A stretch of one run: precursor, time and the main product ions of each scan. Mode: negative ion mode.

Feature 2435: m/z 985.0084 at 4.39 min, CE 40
Ion m/z|Int.
741.0281|27
656.9996|78
617.1577|34
574.9973|207
492.9881|213
410.9884|342
328.9853|399
246.9816|670
203.0871|951
202.9758|28
202.0788|1000
201.0715|418
141.0172|469
59.0139|257

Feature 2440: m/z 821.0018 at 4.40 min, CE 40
Ion m/z|Int.
574.9946|73
492.9896|186
410.9875|762
374.7730|22
328.9841|452
247.0140|27
246.9813|1000
203.0868|772
202.9784|22
202.0788|687
201.0712|267
182.9890|51
141.0170|653
59.0139|443

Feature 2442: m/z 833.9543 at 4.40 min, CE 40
Ion m/z|Int.
587.9540|27
505.9443|111
423.9420|87
341.9380|163
259.9358|99
233.9551|41
203.0866|1000
203.0325|33
202.9772|29
202.0788|871
201.0716|354
177.9324|140
176.9342|43
174.7892|21
173.9323|21
172.9854|23
151.9525|156
141.0170|59
133.9421|64
132.9441|35
59.0139|91

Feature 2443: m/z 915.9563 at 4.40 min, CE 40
Ion m/z|Int.
817.5692|31
587.9537|28
508.7074|29
505.9418|150
423.9400|65
341.9388|96
259.9352|114
203.0867|1000
203.0525|33
202.9798|30
202.0788|919
202.0558|59
201.0714|358
177.9313|157
151.9532|108
141.0172|58
133.9425|40
127.8392|28
59.0138|80

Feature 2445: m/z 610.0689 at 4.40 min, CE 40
Ion m/z|Int.
282.0576|44
203.0871|1000
202.9782|33
202.0788|986
201.0712|409
200.0541|194
141.0171|101
118.0509|275
116.9721|40
104.1090|26
101.8790|25
80.0185|36
74.0250|38
59.0141|47

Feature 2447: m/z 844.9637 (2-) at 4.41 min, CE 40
Ion m/z|Int.
598.9562|76
516.9546|64
434.9503|70
400.8679|35
352.9463|153
270.9424|153
203.0870|940
203.0324|32
202.0788|1000
201.0713|467
188.9392|56
183.5531|26
180.3735|28
141.0172|118
108.3670|28
100.6959|26
98.9990|25
80.6080|27
68.0682|27
62.1208|26
59.0139|149

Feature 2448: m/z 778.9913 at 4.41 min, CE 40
Ion m/z|Int.
607.1425|28
450.9845|36
410.9879|108
379.9338|29
368.9780|44
328.9856|71
286.9745|37
246.9814|154
204.9726|59
203.0871|1000
202.9792|25
202.0788|881
201.0719|410
201.0329|28
146.0382|24
143.0870|29
141.0166|149
59.0140|94

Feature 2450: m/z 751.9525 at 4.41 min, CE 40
Ion m/z|Int.
505.9480|32
423.9423|100
416.0264|29
341.9383|181
259.9354|111
233.9563|43
203.0871|1000
203.0284|24
202.0788|900
201.0716|418
177.9321|103
151.9529|310
143.8981|29
141.0178|33
140.9883|24
132.9444|38
106.0146|27
104.9132|28
59.0140|99

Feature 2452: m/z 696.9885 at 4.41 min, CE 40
Ion m/z|Int.
607.1396|29
450.9770|31
426.7501|31
410.9888|87
384.6656|27
368.9798|48
335.6858|28
328.9836|104
286.9748|63
266.1751|29
246.9816|186
204.9710|89
203.0869|954
202.0788|1000
201.0715|378
141.0171|144
59.0139|194

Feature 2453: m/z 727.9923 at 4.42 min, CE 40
Ion m/z|Int.
611.1141|30
399.9801|45
317.9778|55
235.9743|140
203.0868|1000
202.0788|990
201.0714|498
141.0172|104
100.0212|29
59.0138|188

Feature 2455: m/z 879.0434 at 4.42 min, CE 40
Ion m/z|Int.
751.2593|28
518.5424|28
387.0283|60
386.9430|36
305.0226|62
304.9410|37
241.0962|30
223.0197|32
222.9379|60
219.0841|32
203.0868|1000
202.0788|975
201.0711|454
141.0171|238
59.0138|177
58.9207|28

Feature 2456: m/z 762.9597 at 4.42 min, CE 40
Ion m/z|Int.
643.2610|29
627.5386|32
593.2754|28
516.9498|40
446.4510|26
434.9479|97
352.9460|65
270.9431|100
238.0644|25
206.9489|54
203.0870|974
202.0788|1000
202.0587|31
201.0711|423
188.9391|55
141.0172|58
139.1326|30
76.8767|27
67.0585|30
59.0139|108

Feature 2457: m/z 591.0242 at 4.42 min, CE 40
Ion m/z|Int.
525.2317|27
519.8123|27
345.0157|36
328.9853|78
246.9816|63
230.1458|24
223.0204|35
219.0819|27
203.0871|1000
202.0788|882
202.0575|27
201.0715|382
171.0421|25
141.0171|324
88.0054|25
59.0139|280

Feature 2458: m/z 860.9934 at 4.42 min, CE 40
Ion m/z|Int.
771.7704|29
701.5217|31
614.9962|30
532.9810|43
450.9816|32
410.9879|75
328.9868|42
246.9827|141
204.9707|49
203.0869|978
202.9782|29
202.0788|1000
201.0714|410
141.0173|118
59.0140|100

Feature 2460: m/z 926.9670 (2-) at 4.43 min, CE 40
Ion m/z|Int.
1742.5837|51
917.6912|30
835.6212|29
680.9568|75
598.9497|89
434.9479|109
418.2073|30
393.3802|32
352.9475|174
270.9425|216
203.0868|955
203.0507|35
202.0788|1000
201.0711|363
200.7378|28
188.9400|73
141.0174|112
82.1775|31
59.8367|29
59.0141|91
58.0577|28

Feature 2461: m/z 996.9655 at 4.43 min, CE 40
Ion m/z|Int.
587.9520|38
505.9472|75
423.9404|38
356.3351|34
341.9391|70
259.9348|81
253.7400|30
233.9564|34
203.0871|1000
202.0788|995
201.0714|378
177.9325|89
151.9532|87
141.0173|96
133.9417|38
117.0091|28
59.0140|94

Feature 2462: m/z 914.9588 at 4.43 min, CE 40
Ion m/z|Int.
588.1891|33
504.9462|62
429.0179|30
340.9419|61
258.9369|42
203.0869|993
202.0788|1000
201.0718|409
176.9343|191
141.0175|78
132.9445|127
59.0140|115

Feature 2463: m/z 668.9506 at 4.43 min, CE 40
Ion m/z|Int.
650.1947|32
631.0847|30
423.0511|33
422.9435|50
340.9397|192
258.9368|80
203.0876|968
202.0788|1000
201.0718|494
176.9344|246
151.9607|30
141.0173|39
132.9443|321
59.0141|37

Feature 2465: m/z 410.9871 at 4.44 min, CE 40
Ion m/z|Int.
328.9849|134
246.9809|733
203.0869|1000
202.9777|32
202.0788|941
202.0121|35
201.0709|450
182.9886|53
141.0170|458
59.0138|695

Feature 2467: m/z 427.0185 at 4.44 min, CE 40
Ion m/z|Int.
364.4261|33
267.8711|33
243.8060|31
223.0214|50
203.0874|1000
203.0518|40
202.9785|36
202.0788|978
201.0713|364
164.1995|28
141.0173|323
59.0139|331

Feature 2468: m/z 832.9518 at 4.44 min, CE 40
Ion m/z|Int.
659.7358|29
504.9477|75
422.9461|45
413.9676|40
340.9400|92
258.9385|81
235.8215|36
203.0874|955
202.0788|1000
201.0714|479
176.9342|185
141.0175|71
132.9445|173
71.9269|29
59.0141|104

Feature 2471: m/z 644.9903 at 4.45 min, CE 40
Ion m/z|Int.
571.2559|32
317.9758|36
235.9739|140
203.0871|1000
202.0788|984
201.0934|56
201.0716|435
153.0457|30
145.9002|31
141.0173|44
59.0139|189

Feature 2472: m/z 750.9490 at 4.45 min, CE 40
Ion m/z|Int.
607.0892|34
465.7746|29
422.9464|31
340.9413|68
258.9367|48
203.0869|929
202.0788|1000
201.0714|391
176.9345|120
141.0164|36
132.9447|123
65.9042|36
54.9963|31

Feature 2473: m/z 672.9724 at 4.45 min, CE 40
Ion m/z|Int.
410.9875|41
328.9854|118
246.9826|138
203.0870|1000
202.9781|34
202.1028|42
202.0788|898
201.0711|421
147.0340|30
141.0167|169
74.0248|47
59.0140|124

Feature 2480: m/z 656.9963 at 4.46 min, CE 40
Ion m/z|Int.
439.3253|30
410.9911|160
364.9713|35
328.9839|204
246.9817|299
203.0867|959
202.0788|1000
201.0713|427
141.0168|195
59.0137|171

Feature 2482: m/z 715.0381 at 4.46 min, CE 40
Ion m/z|Int.
628.3193|35
466.7310|34
400.8105|33
357.2273|32
305.0244|105
223.0212|74
203.0871|999
202.0788|1000
201.0716|404
141.0173|211
119.8956|35
59.0138|161

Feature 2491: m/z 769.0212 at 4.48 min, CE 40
Ion m/z|Int.
567.4680|30
441.0096|51
426.0004|60
343.9984|43
261.9927|71
246.9808|30
203.0872|959
202.0788|1000
201.0713|418
200.9836|35
167.0453|29
156.0280|47
141.0172|59
74.0249|51
59.0140|49

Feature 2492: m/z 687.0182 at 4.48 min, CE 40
Ion m/z|Int.
567.1303|28
441.0069|27
359.0071|41
343.9943|76
271.0705|30
261.9930|88
246.9804|50
203.0873|1000
202.0788|881
201.0716|406
201.0205|28
200.9849|33
187.0392|30
171.9124|28
171.8590|29
156.0278|33
141.0171|27
74.0249|69

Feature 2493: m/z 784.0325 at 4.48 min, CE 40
Ion m/z|Int.
288.0099|28
277.0084|30
261.9945|54
259.9892|30
203.0871|1000
203.0517|29
202.0788|877
201.0719|354
193.2134|29
167.0441|38
74.0248|46

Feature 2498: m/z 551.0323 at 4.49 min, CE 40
Ion m/z|Int.
295.2656|28
223.0214|31
219.0817|29
203.0870|898
202.0788|1000
201.0715|415
154.1213|30
141.0172|127
89.0802|25
59.0139|70

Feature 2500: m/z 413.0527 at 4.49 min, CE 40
Ion m/z|Int.
404.4646|30
331.0509|53
249.0472|326
245.0437|144
203.0869|984
203.0612|43
203.0526|39
202.0788|1000
201.0717|415
167.0440|506
152.9962|98
150.0175|42
141.0169|28
78.9595|85
59.0140|32
51.9505|28

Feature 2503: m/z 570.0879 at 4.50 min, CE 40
Ion m/z|Int.
219.0821|31
203.0871|1000
202.0788|892
201.0721|337
145.0621|29
84.8992|30
74.0199|23

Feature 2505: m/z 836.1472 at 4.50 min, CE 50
Ion m/z|Int.
488.5438|31
319.9669|28
219.0802|28
203.0870|1000
202.0788|970
201.0715|417
145.0627|42
98.0896|24
90.9823|29

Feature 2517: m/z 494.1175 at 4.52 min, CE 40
Ion m/z|Int.
348.0480|106
331.0237|93
313.9966|277
313.0110|25
219.0821|21
203.0870|1000
203.0532|23
202.0788|897
201.0716|330
186.9685|212
145.0612|21
140.9639|24
128.0359|71

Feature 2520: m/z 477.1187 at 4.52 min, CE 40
Ion m/z|Int.
357.0772|36
313.1135|91
227.0660|105
204.9768|22
203.0868|1000
202.0788|924
201.0714|425
167.0441|35
145.0619|525
128.0350|23
127.0508|146
109.0409|48

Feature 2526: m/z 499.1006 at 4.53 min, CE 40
Ion m/z|Int.
426.8983|20
357.0776|275
335.0960|54
249.0481|52
219.0837|35
203.0871|1000
202.0788|992
201.0714|377
201.0239|21
167.0442|272
150.0166|44
145.0621|100
127.0515|50

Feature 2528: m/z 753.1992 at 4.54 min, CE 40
Ion m/z|Int.
357.0790|54
313.1144|59
219.0837|24
203.0868|1000
202.0788|898
202.0587|24
201.0716|378
167.0446|62
145.0622|99
127.0518|31

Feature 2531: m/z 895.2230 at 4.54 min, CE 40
Ion m/z|Int.
313.1132|25
227.0658|24
219.0817|24
203.0870|1000
202.0788|946
201.0714|413
167.0444|26
145.0623|66
127.0517|23

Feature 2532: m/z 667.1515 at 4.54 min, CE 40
Ion m/z|Int.
357.0786|102
335.0956|23
203.0869|1000
202.9781|34
202.0788|986
202.0576|24
201.0715|400
170.0834|20
167.0442|85
154.1614|20
145.0623|84
127.0518|23

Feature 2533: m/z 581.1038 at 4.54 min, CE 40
Ion m/z|Int.
439.0792|48
357.0780|172
317.0106|20
249.0473|55
227.0651|27
203.0873|1000
202.9787|27
202.0788|899
201.0718|429
167.0441|174
150.0163|23
145.0620|85

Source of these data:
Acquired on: Thermo Orbitrap Exploris 120
Run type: pooled QC
Sample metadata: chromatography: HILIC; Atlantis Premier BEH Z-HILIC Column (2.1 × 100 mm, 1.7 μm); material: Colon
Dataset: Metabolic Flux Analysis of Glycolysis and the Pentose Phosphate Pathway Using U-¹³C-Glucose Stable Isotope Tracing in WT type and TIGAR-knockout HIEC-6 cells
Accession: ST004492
